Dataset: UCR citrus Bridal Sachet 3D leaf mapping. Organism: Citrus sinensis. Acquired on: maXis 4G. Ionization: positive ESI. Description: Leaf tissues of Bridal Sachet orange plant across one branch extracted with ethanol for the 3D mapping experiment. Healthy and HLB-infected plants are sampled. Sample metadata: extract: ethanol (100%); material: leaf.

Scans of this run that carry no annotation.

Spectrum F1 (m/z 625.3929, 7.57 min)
87.0832 3
171.0603 9
183.0958 2
231.0332 4
234.1906 2
238.1128 3
243.1181 3
287.1441 4
306.1303 2
347.3187 3
452.4853 4
491.2121 2
498.3351 2
520.1012 3
562.3843 2
585.1420 3
622.0471 3
625.3950 100

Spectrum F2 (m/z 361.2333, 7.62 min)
119.9131 69
121.9901 50
186.9880 50
203.0172 50
220.0079 72
228.8659 100
258.1928 69
279.1488 41
288.9304 84
289.0394 78
293.1432 41
329.0681 38
329.2823 44
347.2657 47
358.9917 72

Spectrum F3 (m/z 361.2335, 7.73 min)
82.9447 7
135.0221 7
173.0261 7
203.0639 9
255.0525 8
263.1219 6
317.0684 8
358.0315 11
359.0176 5
359.0873 5
361.2368 100

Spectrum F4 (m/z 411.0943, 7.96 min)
177.0586 1
195.0993 1
232.9926 1
233.0151 1
244.9963 1
268.0467 1
284.0252 1
284.9303 1
313.8442 1
356.9163 1
357.0701 1
367.9495 1
390.1640 1
406.6754 1
406.7516 1
409.0971 1
411.0926 100

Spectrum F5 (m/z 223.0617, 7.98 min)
91.0544 6
149.0312 6
155.9732 6
170.0347 5
176.9821 7
178.9624 15
184.9862 5
190.9956 4
194.9929 7
195.0243 4
196.9760 5
202.0003 5
206.9827 7
207.0294 29
208.0280 6
209.0370 4
223.0636 100

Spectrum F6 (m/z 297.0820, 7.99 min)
107.0876 21
131.0607 23
192.9998 12
205.0208 16
209.0146 30
216.9717 13
223.0225 22
225.0422 59
229.0013 16
266.0248 17
267.0016 62
269.0024 20
281.0470 49
283.0326 100

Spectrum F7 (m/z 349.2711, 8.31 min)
107.0860 1
123.0740 1
168.1404 1
178.8355 1
179.1421 23
180.1447 3
198.9368 2
208.8815 1
234.1892 2
252.1300 1
259.9600 2
261.9989 2
279.1364 1
292.9041 2
332.2693 1
334.1112 1
347.2022 2
349.2732 100

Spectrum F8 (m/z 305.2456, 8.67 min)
81.0706 7
85.9742 9
93.0679 8
105.0748 13
107.0947 10
151.1356 8
156.0885 8
163.1428 12
201.1626 10
203.1744 11
203.9937 10
223.0604 8
234.9020 7
272.1598 11
277.0130 7
281.9349 7
284.0744 12
305.2495 100

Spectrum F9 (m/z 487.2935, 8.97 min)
218.9859 2
234.0675 3
263.0450 29
277.9777 2
319.1125 6
320.1181 5
337.1259 2
357.9936 4
375.1721 49
376.1772 8
431.1790 4
431.2327 54
432.2395 15
446.2198 2
454.4850 2
471.5263 3
485.1204 2
487.2952 100

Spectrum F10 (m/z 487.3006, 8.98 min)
177.1441 4
183.0812 5
233.1717 3
263.0456 21
264.0349 3
281.0532 3
319.1100 26
320.1036 4
351.2473 3
375.1722 43
376.1663 5
389.1695 3
409.9788 3
420.7873 4
431.2342 70
432.2382 15
432.2785 3
487.2971 100

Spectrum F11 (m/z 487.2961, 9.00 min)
172.9769 3
263.0472 26
264.0427 3
319.1110 14
320.1142 4
335.1822 5
353.1893 4
365.9001 4
375.1168 3
375.1705 45
376.1757 6
426.1390 3
431.2339 37
432.2455 15
433.2224 3
446.6685 4
456.2288 3
487.2991 100

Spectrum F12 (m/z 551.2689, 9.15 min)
324.1379 6
361.1513 6
374.1546 5
391.1860 5
405.2079 6
406.2153 16
407.1873 5
418.1669 5
433.1960 15
449.2334 9
461.1738 6
463.2083 5
521.2563 31
522.2645 15
533.2526 6
549.2521 100
549.3344 6
551.2672 100

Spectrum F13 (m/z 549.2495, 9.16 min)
251.1573 2
392.1921 3
405.2086 3
419.2274 5
420.1969 6
421.2356 7
422.2476 3
433.2044 6
433.2501 4
434.2073 4
447.2189 3
461.2003 3
476.2218 3
477.2565 2
493.2676 2
521.2603 16
522.2538 4
549.2485 100

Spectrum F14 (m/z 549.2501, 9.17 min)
368.2049 5
375.1567 15
376.1666 5
391.1734 7
393.2078 5
406.2132 5
419.2126 7
421.2346 10
433.1984 20
434.2375 8
447.2254 11
449.2485 5
461.1986 6
462.2007 5
521.2598 31
533.2552 6
546.3281 5
549.2526 100

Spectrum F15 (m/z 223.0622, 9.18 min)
106.0368 9
128.9429 11
144.9783 10
147.9560 7
162.2014 11
169.0328 8
178.9615 7
179.0779 7
190.0327 15
195.0397 9
200.1010 8
203.1322 9
207.0337 9
207.1364 8
209.0040 7
212.1359 10
221.1461 21
223.0605 100

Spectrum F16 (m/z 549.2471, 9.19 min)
195.0931 7
303.8911 5
324.8763 6
406.2095 6
419.1822 5
420.1588 11
421.2327 6
433.2064 7
447.2272 6
449.2429 11
461.1646 7
465.2024 6
493.2487 17
494.2715 6
521.2537 18
522.2521 9
525.2416 6
549.2490 100

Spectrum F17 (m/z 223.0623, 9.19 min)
86.0980 4
131.0158 3
155.9743 4
156.9835 4
176.9671 5
182.9534 4
191.0007 4
194.7693 6
200.9687 10
201.9726 3
203.1390 4
207.0313 10
209.0053 6
212.1374 5
213.9266 4
217.1055 4
223.0628 100

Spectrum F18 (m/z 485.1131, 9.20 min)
95.0891 2
124.0385 2
147.0698 2
211.0137 3
223.0612 2
225.0361 4
225.0616 2
227.0386 2
266.9955 3
298.0828 3
299.0760 2
350.1149 3
357.0708 2
366.8130 3
373.0928 4
375.1704 2
435.8595 3
485.1108 100

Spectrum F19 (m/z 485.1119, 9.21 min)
167.0625 1
169.0542 1
225.0590 1
251.0434 1
298.0702 1
299.0760 2
300.0580 1
357.0655 1
373.0882 1
485.1130 100

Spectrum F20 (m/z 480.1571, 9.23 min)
168.0621 16
207.0298 25
223.0624 100
224.0591 35
225.0438 80
226.0405 26
267.9349 16
285.0126 27
288.0247 14
297.0800 91
299.0604 60
300.0630 26
301.0778 16
340.9848 18
355.0715 19
357.0667 19
371.0973 34
439.0210 13

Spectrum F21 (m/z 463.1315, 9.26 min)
191.0030 10
216.0018 11
223.0593 65
225.0413 62
273.0449 12
273.9588 13
281.0471 22
282.0556 12
283.0258 17
285.0149 16
297.0792 19
299.0340 11
299.0623 100
300.0492 15
301.0736 20
355.0558 12
356.0598 11
371.1071 18

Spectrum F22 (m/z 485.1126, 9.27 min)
227.0257 2
264.9979 2
265.9670 2
312.7632 2
328.0769 4
340.3192 2
341.3250 2
375.1737 4
375.2147 2
388.9306 3
426.1896 3
442.8580 3
446.7573 3
446.7879 4
470.3307 3
485.1135 100

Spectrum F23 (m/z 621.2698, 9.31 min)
418.1760 3
429.3072 3
433.1964 7
433.2421 3
447.2131 5
461.1974 6
474.2043 3
475.1990 3
519.2409 7
520.2378 3
521.2502 6
522.2643 3
547.2331 7
548.2296 3
549.2439 9
593.2789 19
594.2783 4
621.2711 100

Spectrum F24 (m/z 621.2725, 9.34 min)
210.9539 5
246.0055 5
332.9231 5
372.1226 4
405.2025 7
409.9674 5
446.2245 4
448.2443 6
475.2291 5
519.2346 11
521.2681 6
525.2641 5
547.2364 7
548.2175 7
554.3645 4
593.3038 5
619.2670 5
621.2712 100

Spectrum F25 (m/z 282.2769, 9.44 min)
97.0659 100
111.1157 52
112.1070 91
129.1255 52
139.1546 88
143.9997 88
156.1376 73
162.9928 76
180.1118 73
198.1793 64
216.9249 61
226.2100 67
233.0665 58
248.2539 67
265.2578 70

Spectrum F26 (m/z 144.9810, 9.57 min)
82.9422 5
104.0454 15
115.9606 8
117.9790 7
121.9457 14
121.9649 100
131.9690 13
144.9814 27

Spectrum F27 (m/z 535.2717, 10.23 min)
315.1461 2
404.1947 3
405.2068 5
406.2090 3
418.2203 3
419.2164 6
420.2261 4
432.1998 3
433.1981 4
433.2407 2
434.2115 2
434.2498 8
435.2610 4
447.2154 16
448.2228 5
506.2324 2
507.2776 7
535.2716 100

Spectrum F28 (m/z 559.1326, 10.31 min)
210.0131 1
223.0592 1
224.0617 1
225.0585 3
268.9670 1
269.0006 1
285.0365 2
285.1935 2
286.0229 1
288.0539 2
299.0781 2
300.9947 1
301.0520 2
355.0781 2
356.0767 2
357.0661 5
372.0931 2
559.1324 100

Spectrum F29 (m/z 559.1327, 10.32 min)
223.0640 1
224.0610 1
225.0582 2
287.0031 1
297.0756 1
299.0735 1
355.0639 1
356.0675 1
357.0714 1
371.0996 2
372.1071 1
373.1027 2
374.0986 1
559.1322 100

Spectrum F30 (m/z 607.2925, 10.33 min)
371.0552 4
417.1999 4
431.1930 6
432.1931 3
434.2074 5
434.2352 3
447.2177 6
447.2595 3
460.2280 7
461.2413 7
490.2699 3
506.2336 4
533.2614 13
534.2570 4
535.2335 3
535.2786 8
563.3071 6
607.2931 100
